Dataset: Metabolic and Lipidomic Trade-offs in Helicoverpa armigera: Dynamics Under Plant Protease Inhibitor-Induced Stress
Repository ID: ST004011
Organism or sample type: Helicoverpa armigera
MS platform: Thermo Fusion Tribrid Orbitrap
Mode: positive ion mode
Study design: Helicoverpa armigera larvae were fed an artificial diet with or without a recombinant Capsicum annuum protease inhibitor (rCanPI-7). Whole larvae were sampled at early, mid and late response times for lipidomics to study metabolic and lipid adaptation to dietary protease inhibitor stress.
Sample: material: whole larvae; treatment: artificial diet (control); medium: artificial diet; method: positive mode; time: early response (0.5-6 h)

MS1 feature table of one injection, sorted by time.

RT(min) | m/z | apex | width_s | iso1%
4.24 | 578.4782 | 5.9e4 | 14 | 34
4.24 | 554.4260 | 4.9e4 | 14 | -
4.27 | 526.4311 | 4.4e5 | 20 | 32
4.27 | 536.3704 | 2.0e5 | 18 | 38
4.27 | 461.2871 | 9.6e4 | 40 | 24
4.27 | 505.2561 | 8.4e4 | 13 | -
4.27 | 405.2972 | 4.3e4 | 18 | -
4.30 | 374.3028 | 3.1e5 | 16 | 22
4.30 | 383.3155 | 7.3e4 | 20 | 35
4.30 | 483.2744 | 7.0e4 | 18 | 33
4.30 | 664.4565 | 4.3e4 | 36 | -
4.33 | 352.3208 | 7.4e5 | 14 | 23
4.33 | 698.5217 | 1.7e5 | 16 | 41
4.33 | 424.3758 | 1.5e5 | 11 | 31
4.33 | 731.5437 | 1.1e5 | 20 | -
4.33 | 575.2115 | 7.5e4 | 23 | -
4.33 | 510.3999 | 6.1e4 | 14 | -
4.33 | 464.3136 | 5.8e4 | 14 | -
4.33 | 323.2579 | 5.6e4 | 22 | -
4.33 | 423.2749 | 4.3e4 | 45 | -
4.36 | 482.4051 | 5.1e5 | 16 | 26
4.36 | 696.5049 | 3.7e5 | 23 | 43
4.36 | 355.2843 | 3.5e5 | 25 | 19
4.36 | 263.2368 | 2.4e5 | 25 | -
4.36 | 439.2365 | 2.3e5 | 18 | 26
4.36 | 507.2247 | 2.0e5 | 20 | 22
4.36 | 358.3834 | 9.5e4 | 20 | -
4.36 | 358.3523 | 9.5e4 | 14 | -
4.36 | 732.5472 | 9.3e4 | 41 | 37
4.36 | 793.5139 | 8.6e4 | 13 | -
4.36 | 311.1851 | 8.4e4 | 16 | -
4.36 | 700.5375 | 7.7e4 | 14 | 38
4.36 | 295.2630 | 7.5e4 | 34 | -
4.36 | 734.5738 | 4.8e4 | 13 | -
4.36 | 497.1952 | 4.7e4 | 16 | -
4.36 | 494.3243 | 4.6e4 | 18 | -
4.36 | 423.2592 | 4.4e4 | 16 | -
4.39 | 337.2735 | 2.3e5 | 22 | 25
4.39 | 705.4926 | 9.5e4 | 20 | -
4.42 | 380.3497 | 5.5e5 | 11 | 24
4.42 | 466.3737 | 7.0e4 | 14 | -
4.42 | 692.4497 | 5.0e4 | 11 | 49
4.42 | 666.4345 | 4.6e4 | 11 | -
4.42 | 401.3408 | 4.3e4 | 11 | -
4.45 | 408.2929 | 3.7e5 | 13 | 28
4.45 | 344.3158 | 1.9e5 | 14 | 24
4.45 | 358.3548 | 1.6e5 | 16 | -
4.45 | 623.3490 | 8.2e4 | 16 | 22
4.45 | 844.5340 | 7.6e4 | 27 | -
4.45 | 417.2612 | 7.3e4 | 18 | -
4.45 | 864.6315 | 5.1e4 | 23 | 77
4.48 | 438.3788 | 4.2e5 | 18 | 24
4.48 | 358.3807 | 1.4e5 | 16 | 28
4.48 | 366.2975 | 1.1e5 | 13 | 23
4.48 | 422.3476 | 6.1e4 | 13 | -
4.48 | 298.2738 | 5.9e4 | 14 | -
4.48 | 383.3304 | 4.9e4 | 13 | -
4.48 | 414.3940 | 4.4e4 | 23 | -
4.51 | 498.4153 | 8.9e4 | 13 | -
4.57 | 393.2400 | 3.1e5 | 29 | 23
4.57 | 861.5491 | 2.8e5 | 29 | 54
4.57 | 394.3526 | 2.2e5 | 16 | 20
4.60 | 746.4841 | 2.1e5 | 13 | 54
4.60 | 751.4396 | 1.9e5 | 14 | 50
4.60 | 377.3260 | 1.2e5 | 18 | 23
4.63 | 372.3107 | 1.0e5 | 18 | 31
4.66 | 333.2398 | 1.2e6 | 23 | 21
4.66 | 481.3652 | 1.1e5 | 14 | 44
4.66 | 445.2536 | 7.4e4 | 13 | -
4.66 | 423.3621 | 4.9e4 | 13 | -
4.69 | 328.2845 | 3.6e5 | 16 | 18
4.69 | 261.2211 | 2.7e5 | 14 | 18
4.69 | 356.3158 | 1.8e5 | 18 | 22
4.69 | 427.3030 | 1.3e5 | 13 | -
4.69 | 328.3572 | 1.2e5 | 14 | 17
4.69 | 986.5992 | 9.2e4 | 11 | -
4.69 | 350.3264 | 8.1e4 | 20 | -
4.69 | 425.2986 | 5.8e4 | 13 | -
4.69 | 312.3623 | 5.6e4 | 16 | -
4.69 | 507.2939 | 4.3e4 | 20 | -
4.72 | 991.5547 | 3.3e5 | 14 | 66
4.72 | 701.4603 | 2.9e5 | 40 | 42
4.72 | 847.5531 | 6.6e4 | 38 | -
4.72 | 575.2592 | 6.6e4 | 22 | 38
4.75 | 314.3417 | 1.0e6 | 16 | 20
4.75 | 300.2896 | 5.5e5 | 14 | 19
4.75 | 349.2138 | 1.5e5 | 22 | 21
4.75 | 322.2715 | 7.8e4 | 11 | -
4.75 | 409.3060 | 5.1e4 | 13 | -
4.75 | 369.3838 | 4.8e4 | 16 | -
4.78 | 821.5180 | 1.7e5 | 11 | 39
4.78 | 355.3682 | 1.2e5 | 16 | 22
4.78 | 677.4028 | 1.0e5 | 13 | 52
4.78 | 700.4476 | 1.0e5 | 47 | -
4.78 | 655.4208 | 9.3e4 | 11 | 34
4.78 | 524.3939 | 7.1e4 | 14 | -
4.78 | 517.3611 | 5.7e4 | 14 | -
4.81 | 360.3107 | 5.6e5 | 13 | 20
4.81 | 353.2088 | 5.3e5 | 13 | 21
4.81 | 332.2794 | 5.2e5 | 16 | 20
4.81 | 301.2372 | 4.8e5 | 16 | 18
4.81 | 241.1797 | 2.8e5 | 14 | 15
4.81 | 651.4811 | 1.5e5 | 9 | 38
4.81 | 346.2951 | 9.1e4 | 14 | -
4.81 | 309.2033 | 7.6e4 | 36 | -
4.81 | 445.2877 | 6.4e4 | 69 | -
4.81 | 370.4042 | 5.1e4 | 20 | -
4.84 | 359.2903 | 1.2e5 | 13 | 18
4.87 | 1163.7016 | 9.9e4 | 13 | 88
4.90 | 973.5340 | 2.3e5 | 7 | 67
4.90 | 430.3890 | 1.9e5 | 13 | 28
4.90 | 969.5392 | 5.1e4 | 7 | -
4.93 | 682.3632 | 6.3e5 | 9 | 41
4.93 | 681.3428 | 4.8e5 | 9 | 30
4.93 | 699.4445 | 2.1e5 | 31 | -
4.93 | 675.2618 | 1.9e5 | 9 | 43
4.93 | 968.5783 | 1.6e5 | 11 | 58
4.93 | 668.3479 | 1.1e5 | 9 | 34
4.93 | 1143.5704 | 5.4e4 | 7 | -
4.96 | 834.5263 | 4.0e5 | 22 | 48
4.96 | 701.4742 | 4.0e5 | 15 | 46
4.96 | 702.4943 | 3.1e5 | 11 | 47
4.96 | 287.2215 | 1.5e5 | 190 | -
4.96 | 794.5334 | 8.1e4 | 33 | 50
4.96 | 1138.6153 | 6.2e4 | 7 | -
4.96 | 964.5832 | 5.0e4 | 9 | -
4.96 | 795.2626 | 5.0e4 | 9 | -
4.96 | 315.2654 | 5.0e4 | 16 | -
4.96 | 545.3112 | 4.9e4 | 18 | -
4.99 | 747.4058 | 7.2e5 | 11 | 43
4.99 | 836.5422 | 4.6e5 | 18 | 52
4.99 | 830.5550 | 4.4e5 | 40 | -
4.99 | 727.2750 | 3.7e5 | 11 | 40
4.99 | 657.4363 | 3.1e5 | 16 | 48
4.99 | 694.4892 | 3.0e5 | 26 | 48
4.99 | 852.5369 | 1.4e5 | 18 | 48
4.99 | 575.2592 | 1.2e5 | 13 | -
4.99 | 427.3893 | 1.1e5 | 15 | -
4.99 | 743.5193 | 7.0e4 | 15 | -
4.99 | 796.5499 | 6.5e4 | 29 | 64
4.99 | 815.3935 | 4.8e4 | 13 | -
4.99 | 306.8519 | 4.4e4 | 47 | -
4.99 | 463.2666 | 4.4e4 | 18 | -
4.99 | 654.2996 | 4.3e4 | 15 | -
5.02 | 256.2633 | 2.5e5 | 15 | 15
5.02 | 413.3373 | 2.2e5 | 16 | 24
5.02 | 450.3555 | 1.2e5 | 16 | 24
5.02 | 542.3219 | 1.2e5 | 18 | -
5.02 | 435.3191 | 7.5e4 | 9 | -
5.02 | 653.4371 | 7.5e4 | 17 | -
5.02 | 768.4815 | 7.3e4 | 20 | 38
5.02 | 792.4792 | 6.4e4 | 11 | 49
5.02 | 458.3113 | 5.6e4 | 18 | -
5.02 | 278.8930 | 5.3e4 | 162 | -
5.02 | 605.4414 | 5.0e4 | 18 | -
5.02 | 670.4895 | 4.8e4 | 20 | 57
5.02 | 449.3711 | 4.4e4 | 13 | -
5.05 | 387.3104 | 7.6e5 | 13 | 26
5.05 | 422.3476 | 4.1e5 | 13 | 22
5.05 | 572.3688 | 3.9e5 | 15 | 32
5.05 | 698.5208 | 3.4e5 | 16 | 40
5.05 | 443.2769 | 3.3e5 | 13 | 24
5.05 | 288.9218 | 3.2e5 | 58 | -
5.05 | 656.4734 | 3.1e5 | 24 | 40
5.05 | 828.5390 | 2.9e5 | 36 | -
5.05 | 405.3210 | 2.5e5 | 11 | 16
5.05 | 495.2904 | 2.0e5 | 11 | 22
5.05 | 483.2742 | 1.4e5 | 13 | 25
5.05 | 642.4954 | 1.4e5 | 20 | 46
5.05 | 445.2536 | 1.4e5 | 15 | 20
5.05 | 770.4974 | 1.0e5 | 13 | 44
5.05 | 721.5370 | 8.8e4 | 22 | 59
5.05 | 669.4324 | 6.4e4 | 15 | -
5.05 | 772.5138 | 6.0e4 | 15 | 52
5.05 | 776.5734 | 5.8e4 | 143 | 45
5.05 | 317.2060 | 5.6e4 | 25 | -
5.05 | 356.9093 | 4.8e4 | 111 | -
5.05 | 339.1541 | 4.6e4 | 11 | -
5.05 | 373.2323 | 4.4e4 | 17 | -
5.08 | 810.5284 | 4.8e5 | 33 | 50
5.08 | 647.4506 | 1.5e5 | 16 | 33
5.08 | 613.4441 | 1.5e5 | 24 | -
5.08 | 544.3374 | 1.4e5 | 18 | -
5.08 | 650.4397 | 1.3e5 | 17 | 39
5.08 | 716.5522 | 1.3e5 | 123 | 39
5.08 | 746.5628 | 1.2e5 | 174 | -
5.08 | 380.3159 | 1.0e5 | 11 | -
5.08 | 632.4583 | 9.2e4 | 31 | -
5.08 | 719.5213 | 8.4e4 | 18 | 51
5.08 | 424.8967 | 8.3e4 | 103 | -
5.08 | 627.4233 | 7.8e4 | 27 | -
5.08 | 585.4770 | 7.7e4 | 108 | -
5.08 | 424.2799 | 6.2e4 | 11 | -
5.11 | 638.4629 | 1.7e5 | 26 | 43
5.11 | 667.4163 | 9.1e4 | 20 | 44
5.11 | 643.4188 | 8.6e4 | 26 | 39
5.11 | 651.4213 | 7.4e4 | 17 | -
5.11 | 850.5210 | 6.6e4 | 20 | 49
5.11 | 516.2991 | 5.6e4 | 16 | -
5.11 | 854.5530 | 5.6e4 | 15 | -
5.11 | 635.4262 | 4.6e4 | 17 | -
5.15 | 326.3052 | 8.0e5 | 13 | 22
5.15 | 672.5261 | 1.6e5 | 116 | 38
5.15 | 348.2871 | 1.5e5 | 15 | -
5.15 | 661.4289 | 1.3e5 | 24 | 46
5.15 | 832.5107 | 1.3e5 | 22 | 45
5.15 | 484.3055 | 7.6e4 | 9 | -
5.15 | 378.3343 | 5.4e4 | 37 | -
5.18 | 372.3470 | 6.6e5 | 15 | 26
5.18 | 540.4470 | 2.9e5 | 38 | -
5.18 | 614.3407 | 2.8e5 | 11 | 26
5.18 | 508.3398 | 8.8e4 | 40 | -
5.18 | 682.3292 | 6.4e4 | 16 | -
5.18 | 394.3290 | 6.1e4 | 16 | -
5.18 | 343.2218 | 5.3e4 | 20 | -
5.21 | 482.3240 | 9.5e5 | 16 | 24
5.21 | 356.3521 | 2.5e5 | 16 | 22
5.21 | 504.3066 | 1.3e5 | 16 | 29
5.21 | 562.3269 | 8.8e4 | 26 | -
5.21 | 526.2878 | 7.6e4 | 15 | -
5.21 | 698.4372 | 4.7e4 | 18 | -
5.24 | 454.3890 | 4.2e5 | 20 | 34
5.24 | 617.3451 | 2.3e5 | 9 | 38
5.24 | 628.4998 | 2.0e5 | 110 | 40
5.24 | 524.3944 | 5.6e4 | 11 | -
5.24 | 834.6151 | 5.4e4 | 117 | 44
5.24 | 669.3587 | 5.1e4 | 11 | -
5.24 | 363.2892 | 4.8e4 | 16 | -
5.27 | 596.4157 | 1.1e6 | 15 | 38
5.27 | 386.3627 | 1.3e5 | 16 | 25
5.27 | 337.2736 | 8.7e4 | 26 | -
5.27 | 707.5071 | 4.9e4 | 20 | 48
5.30 | 496.4207 | 2.7e5 | 35 | 33
5.30 | 584.4735 | 2.4e5 | 98 | -
5.30 | 374.3627 | 1.0e5 | 27 | 27
5.30 | 659.5136 | 6.9e4 | 126 | -
5.33 | 676.4549 | 1.9e5 | 22 | 44
5.33 | 428.3157 | 5.2e4 | 13 | -
5.36 | 563.3489 | 1.1e6 | 15 | 33
5.36 | 541.3670 | 4.0e5 | 13 | 32
5.36 | 411.3038 | 1.6e5 | 11 | 24
5.36 | 472.4360 | 1.4e5 | 15 | 34
5.36 | 416.3734 | 6.0e4 | 18 | -
5.39 | 452.3945 | 2.6e5 | 33 | 26
5.39 | 335.2554 | 2.5e5 | 22 | 21
5.39 | 579.3229 | 6.3e4 | 13 | -
5.39 | 340.3572 | 6.3e4 | 16 | -
5.39 | 395.2427 | 6.2e4 | 20 | -
5.39 | 509.3441 | 4.9e4 | 20 | -
5.42 | 565.3137 | 1.3e5 | 24 | 35
5.42 | 472.3996 | 1.2e5 | 18 | -
5.42 | 541.4506 | 8.6e4 | 40 | -
5.48 | 419.2767 | 3.9e5 | 11 | 24
5.48 | 435.2505 | 8.2e4 | 9 | -
5.51 | 408.3682 | 1.5e5 | 33 | 28
5.51 | 391.3418 | 7.2e4 | 37 | 32
5.51 | 314.3052 | 7.0e4 | 15 | -
5.51 | 643.2928 | 6.8e4 | 11 | -
5.51 | 414.3212 | 5.9e4 | 13 | -
5.51 | 394.2928 | 4.4e4 | 11 | -
5.54 | 376.3185 | 2.9e5 | 20 | 21
5.54 | 442.3890 | 2.4e5 | 18 | 26
5.54 | 455.3132 | 1.3e5 | 13 | 25
5.54 | 325.2736 | 7.0e4 | 13 | -
5.54 | 492.8842 | 6.5e4 | 100 | -
5.54 | 681.3980 | 5.2e4 | 15 | -
5.54 | 398.4356 | 4.8e4 | 16 | -
5.57 | 683.5435 | 4.9e5 | 9 | 45
5.57 | 354.3365 | 3.3e5 | 22 | 23
5.57 | 621.3107 | 1.8e5 | 15 | 38
5.57 | 483.2242 | 1.7e5 | 15 | 29
5.57 | 702.5365 | 1.5e5 | 170 | -
5.57 | 369.2400 | 1.1e5 | 15 | -
5.57 | 270.2790 | 5.6e4 | 20 | -
5.57 | 638.3374 | 5.4e4 | 15 | 40
5.57 | 721.4294 | 5.2e4 | 11 | -
5.60 | 336.3259 | 1.9e5 | 20 | 27
5.60 | 415.2367 | 1.9e5 | 22 | 22
5.60 | 450.3918 | 1.3e5 | 13 | 28
5.60 | 551.2117 | 9.9e4 | 15 | -
5.60 | 716.4737 | 9.9e4 | 13 | 49
5.60 | 745.5140 | 9.7e4 | 11 | 44
5.60 | 622.4678 | 8.9e4 | 76 | -
5.60 | 505.2062 | 6.1e4 | 15 | -
5.63 | 331.2841 | 2.2e5 | 18 | 19
5.63 | 629.4783 | 7.7e4 | 51 | 52
5.63 | 364.3420 | 6.0e4 | 31 | -
5.63 | 747.5662 | 4.7e4 | 116 | -
5.66 | 709.5593 | 4.0e5 | 11 | 40
5.66 | 645.4731 | 1.3e5 | 39 | -
5.66 | 866.5996 | 8.0e4 | 37 | 55
5.66 | 771.5295 | 7.5e4 | 9 | 38
5.66 | 596.3796 | 7.4e4 | 9 | -
5.66 | 468.3684 | 5.1e4 | 17 | -
5.66 | 529.3890 | 5.1e4 | 18 | -
5.66 | 712.5895 | 4.3e4 | 9 | -
5.69 | 295.2630 | 1.1e6 | 15 | 21
5.69 | 263.2368 | 6.4e5 | 15 | 20
5.69 | 281.2474 | 3.3e5 | 17 | 21
5.69 | 299.2579 | 2.1e5 | 15 | 24
5.69 | 394.3315 | 2.0e5 | 17 | 27
5.69 | 357.2998 | 2.0e5 | 24 | 28
5.69 | 735.5751 | 1.8e5 | 11 | 45
5.69 | 330.3001 | 1.7e5 | 18 | 20
5.69 | 341.3049 | 1.6e5 | 17 | 21
5.69 | 441.2524 | 1.2e5 | 24 | 36
5.69 | 386.3264 | 1.2e5 | 15 | 30
5.69 | 790.5892 | 8.6e4 | 130 | -
5.69 | 245.2263 | 7.0e4 | 30 | -
5.69 | 265.2525 | 5.2e4 | 26 | -
5.72 | 560.4312 | 3.5e5 | 9 | 41
5.72 | 554.4416 | 1.1e5 | 13 | 43
5.72 | 354.3001 | 8.7e4 | 17 | -
5.72 | 373.3099 | 8.6e4 | 15 | -
5.72 | 808.5710 | 5.8e4 | 24 | 62
5.72 | 355.2632 | 5.4e4 | 13 | -
5.72 | 358.3314 | 4.5e4 | 15 | -
5.76 | 553.3292 | 2.0e5 | 17 | 31
5.76 | 834.5853 | 1.5e5 | 30 | 54
5.76 | 559.4108 | 1.4e5 | 17 | 39
5.76 | 425.3414 | 1.2e5 | 15 | 38
5.76 | 225.1485 | 1.2e5 | 15 | -
5.76 | 546.4153 | 7.4e4 | 9 | -
5.76 | 419.3310 | 6.9e4 | 15 | -
5.76 | 515.3733 | 6.2e4 | 15 | -
5.76 | 445.3676 | 5.8e4 | 15 | -
5.76 | 357.2787 | 4.5e4 | 9 | -
5.79 | 538.3861 | 9.8e4 | 15 | -
5.82 | 467.2792 | 2.7e5 | 20 | 35
5.82 | 319.1902 | 1.9e5 | 20 | 20
5.82 | 489.2612 | 1.4e5 | 17 | 29
5.82 | 519.3659 | 1.1e5 | 20 | -
5.82 | 543.3324 | 7.7e4 | 22 | -
5.82 | 514.4105 | 7.5e4 | 18 | -
5.82 | 571.4359 | 5.2e4 | 39 | -
5.82 | 774.5293 | 4.9e4 | 32 | -
5.85 | 547.3607 | 3.2e5 | 11 | 30
5.85 | 542.4052 | 2.7e5 | 15 | 29
5.85 | 828.5388 | 2.3e5 | 41 | -
5.85 | 589.4465 | 1.8e5 | 39 | 36
5.85 | 723.5528 | 1.5e5 | 20 | 58
5.85 | 833.5742 | 1.5e5 | 43 | -
5.85 | 806.5546 | 1.3e5 | 39 | 47
5.85 | 559.3371 | 1.3e5 | 17 | 41
5.85 | 593.4785 | 1.1e5 | 35 | 43
5.85 | 627.4623 | 8.8e4 | 37 | 43
5.85 | 770.4974 | 8.4e4 | 26 | -
5.85 | 353.3413 | 7.9e4 | 20 | -
5.85 | 507.3684 | 6.1e4 | 23 | -
5.85 | 804.6048 | 5.8e4 | 114 | -
5.85 | 643.4187 | 5.0e4 | 26 | -
5.85 | 284.8700 | 4.7e4 | 173 | -
5.88 | 645.4339 | 8.3e5 | 26 | 43
5.88 | 421.2538 | 2.5e5 | 19 | 20
5.88 | 633.4710 | 1.7e5 | 35 | 42
5.88 | 834.5266 | 1.4e5 | 32 | 51
5.88 | 509.2399 | 8.8e4 | 26 | -
5.88 | 347.3155 | 8.3e4 | 41 | -
5.88 | 745.5347 | 8.3e4 | 21 | -
5.88 | 542.3218 | 7.6e4 | 23 | -
5.88 | 455.1693 | 7.4e4 | 19 | -
5.88 | 523.1572 | 6.3e4 | 25 | -
5.88 | 794.5333 | 5.8e4 | 17 | -
5.88 | 743.5608 | 5.8e4 | 7 | -
5.88 | 646.4762 | 5.6e4 | 35 | -
5.88 | 476.4099 | 4.8e4 | 13 | -
5.88 | 333.1671 | 4.8e4 | 41 | -
5.88 | 599.3801 | 4.7e4 | 24 | -
5.88 | 719.5199 | 4.7e4 | 13 | -
5.88 | 788.5084 | 4.5e4 | 22 | -
5.91 | 257.2263 | 2.2e5 | 17 | 27
5.91 | 411.3622 | 1.6e5 | 15 | 25
5.91 | 349.2888 | 9.0e4 | 13 | -
5.91 | 1189.9767 | 8.2e4 | 17 | -
5.91 | 661.4082 | 7.3e4 | 23 | -
5.91 | 417.3360 | 6.9e4 | 26 | -
5.91 | 267.2106 | 5.9e4 | 9 | -
5.91 | 542.3513 | 5.0e4 | 7 | -
5.91 | 623.4527 | 5.0e4 | 17 | -
5.91 | 656.4979 | 4.4e4 | 9 | -
5.94 | 641.4820 | 1.2e6 | 34 | 20
5.94 | 545.4314 | 1.1e6 | 11 | 31
5.94 | 483.3833 | 5.9e5 | 13 | 36
5.94 | 273.2211 | 5.3e5 | 15 | 20
5.94 | 447.2693 | 3.8e5 | 15 | 24
5.94 | 325.2888 | 2.6e5 | 15 | 29
5.94 | 465.3727 | 2.0e5 | 13 | 42
5.94 | 337.2888 | 2.0e5 | 15 | -
5.94 | 271.2419 | 1.9e5 | 15 | 25
5.94 | 1023.7629 | 1.8e5 | 9 | 67
5.94 | 395.3672 | 1.7e5 | 15 | 39
5.94 | 341.2838 | 1.7e5 | 15 | -
5.94 | 355.2993 | 1.6e5 | 15 | 34
5.94 | 559.4472 | 1.6e5 | 11 | -
5.94 | 283.2419 | 1.5e5 | 15 | -
5.94 | 721.5367 | 1.5e5 | 23 | 45
5.94 | 269.2262 | 1.4e5 | 15 | -
5.94 | 323.2732 | 1.3e5 | 13 | -
5.94 | 365.3202 | 1.2e5 | 13 | -
5.94 | 308.2946 | 1.1e5 | 15 | -
